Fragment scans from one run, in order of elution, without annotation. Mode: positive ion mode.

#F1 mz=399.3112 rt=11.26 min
strong (>30%): 399.307
medium (5-30%): 115.964 352.681 353.186 353.681
weak (<5%): 117.959 247.938 149.991

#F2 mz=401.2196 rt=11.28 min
strong (>30%): 399.310
medium (5-30%): 352.681 353.678 115.965 163.078 133.975 117.958 353.183
weak (<5%): 393.974 116.974 248.073

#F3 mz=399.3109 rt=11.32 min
strong (>30%): 399.311
medium (5-30%): 352.682 116.973 133.975 115.966

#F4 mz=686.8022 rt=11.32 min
strong (>30%): 686.803
medium (5-30%): 447.297 496.827
weak (<5%): 438.299 679.471 496.334 525.860 313.198 505.339 380.244 563.384 117.096 409.283 389.250

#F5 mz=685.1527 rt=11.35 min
strong (>30%): 409.271 438.292 203.097 447.296 337.102 409.769 186.120 351.228 380.747 496.830 496.332 115.078 157.120 679.470

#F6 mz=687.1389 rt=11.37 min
strong (>30%): 687.138
weak (<5%): 447.297 409.273 505.336 679.458 525.354 563.377 496.340 467.820 389.253 438.283 467.311 554.375 380.252

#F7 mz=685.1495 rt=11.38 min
strong (>30%): 409.274 438.291 679.455 447.296 505.335 467.309 389.260 621.415 337.108 496.335 525.356 429.284 438.788 583.398

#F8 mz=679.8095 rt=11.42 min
strong (>30%): 365.139 337.106
medium (5-30%): 366.141 467.310 409.266 438.289 505.338 496.331 389.257 409.768 175.136 380.249 447.293 313.201

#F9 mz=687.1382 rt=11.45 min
strong (>30%): 687.139
weak (<5%): 438.289 389.254 409.268 621.424 447.293 467.313 679.466 409.772 380.245 505.341 467.811 563.377 496.329

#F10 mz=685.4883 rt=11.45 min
strong (>30%): 438.292 467.311 447.296 621.423 505.337 409.267 563.381 389.252 380.250 467.810 496.332 679.469 680.466 371.244

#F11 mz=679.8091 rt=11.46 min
strong (>30%): 365.138 337.108
medium (5-30%): 438.290 447.294 496.331 409.266 366.145 380.250 389.259 467.311 505.337 313.199 467.812 525.355

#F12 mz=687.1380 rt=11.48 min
strong (>30%): 687.137
weak (<5%): 438.289 409.267 563.377 679.463 467.310 496.332 380.248 389.254 447.297 351.229 621.426 467.813 496.833

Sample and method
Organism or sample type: Homo sapiens
Instrument: maXis
Preparation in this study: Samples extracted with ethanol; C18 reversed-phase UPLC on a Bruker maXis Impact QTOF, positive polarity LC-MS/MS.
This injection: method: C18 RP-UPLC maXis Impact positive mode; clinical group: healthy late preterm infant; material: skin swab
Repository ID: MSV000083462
